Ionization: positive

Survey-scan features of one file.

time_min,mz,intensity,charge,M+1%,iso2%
15.70,115.968,3.0e1,-,-,-
15.70,666.697,2.7e1,-,-,-
15.70,651.652,2.5e1,-,-,-
15.71,510.515,3.9e1,-,-,-
15.71,690.681,3.2e1,-,-,-
15.71,937.605,1.3e1,-,-,-
15.72,141.990,5.3e1,-,-,-
15.72,524.528,5.2e1,-,-,-
15.72,632.611,4.6e1,-,-,-
15.72,602.569,4.3e1,-,-,-
15.72,522.502,4.3e1,-,-,-
15.72,526.548,4.1e1,-,-,-
15.72,648.660,3.8e1,-,-,-
15.72,534.506,3.8e1,-,-,-
15.72,631.611,3.5e1,-,-,-
15.72,512.514,3.4e1,-,-,-
15.72,496.480,3.1e1,-,-,-
15.72,245.885,2.8e1,-,-,-
15.72,688.682,2.7e1,-,-,-
15.72,700.689,1.5e1,-,-,-
15.72,102.129,1.4e1,-,-,-
15.72,928.252,1.2e1,-,-,-
15.72,101.966,1.0e1,-,-,-
15.73,548.524,4.4e1,-,-,-
15.73,567.569,4.1e1,-,-,-
15.73,574.549,3.5e1,-,-,-
15.73,546.520,3.2e1,-,-,-
15.73,663.663,2.7e1,-,-,-
15.73,645.623,2.5e1,-,-,-
15.73,509.361,2.1e1,-,-,-
15.73,535.501,1.9e1,-,-,-
15.74,186.984,3.9e1,-,-,-
15.74,223.994,3.7e1,-,-,-
15.74,672.657,3.1e1,-,-,-
15.74,520.496,3.1e1,-,-,-
15.74,633.618,3.1e1,-,-,-
15.74,625.644,2.4e1,-,-,-
15.74,657.609,2.0e1,-,-,-
15.74,682.643,1.6e1,-,-,-
15.75,622.630,4.8e1,-,-,-
15.75,607.603,3.8e1,-,-,-
15.75,407.338,3.4e1,-,-,-
15.75,577.556,2.7e1,-,-,-
15.75,686.667,2.7e1,-,-,-
15.75,670.636,2.4e1,-,-,-
15.75,611.648,1.7e1,-,-,-
15.75,102.133,1.6e1,-,-,-
15.75,101.012,2.4e1,-,-,-
15.75,443.346,2.0e1,-,-,-
15.75,399.317,1.6e1,-,-,-
15.76,593.585,4.7e1,-,-,-
15.76,646.637,4.1e1,-,-,-
15.76,619.601,3.1e1,-,-,-
15.76,494.482,2.8e1,-,-,-
15.76,656.619,2.8e1,-,-,-
15.76,584.608,2.7e1,-,-,-
15.76,569.587,2.7e1,-,-,-
15.76,547.501,2.6e1,-,-,-
15.76,546.504,2.6e1,-,-,-
15.76,665.673,2.4e1,-,-,-
15.76,385.296,2.2e1,-,-,-
15.76,587.531,2.0e1,-,-,-
15.76,457.346,1.7e1,-,-,-
15.77,562.543,5.0e1,-,-,-
15.77,522.510,3.6e1,-,-,-
15.77,666.690,3.0e1,-,-,-
15.77,492.464,2.5e1,-,-,-
15.77,528.557,1.7e1,-,-,-
15.77,136.025,1.6e1,-,-,-
15.78,339.353,3.9e1,-,-,-
15.78,676.676,3.5e1,-,-,-
15.78,674.668,3.3e1,1,63,-
15.78,553.562,3.2e1,-,-,-
15.78,617.585,2.7e1,-,-,-
15.78,542.567,2.4e1,-,-,-
15.78,691.699,1.7e1,-,-,-
15.78,470.477,1.7e1,-,-,-
15.79,397.219,5.4e1,1,32,-
15.79,574.536,4.5e1,-,-,-
15.79,678.696,3.6e1,-,-,-
15.79,658.624,3.6e1,-,-,-
15.79,649.646,2.9e1,-,-,-
15.79,498.505,2.2e1,-,-,-
15.79,525.533,2.1e1,-,-,-
15.79,518.483,2.1e1,-,-,-
15.80,554.574,5.5e1,-,-,-
15.80,588.564,3.7e1,-,-,-
15.80,512.526,3.4e1,-,-,-
15.80,537.525,3.2e1,-,-,-
15.80,245.888,2.8e1,-,-,-
15.80,546.504,2.6e1,-,-,-
15.80,523.512,2.5e1,-,-,-
15.80,507.474,1.5e1,-,-,-
15.80,356.200,1.5e1,-,-,-
15.80,600.549,3.2e1,-,-,-
15.80,609.615,2.9e1,-,-,-
15.80,549.528,2.9e1,-,-,-
15.80,657.627,1.7e1,-,-,-
15.80,598.524,1.5e1,-,-,-
15.80,612.662,1.5e1,-,-,-
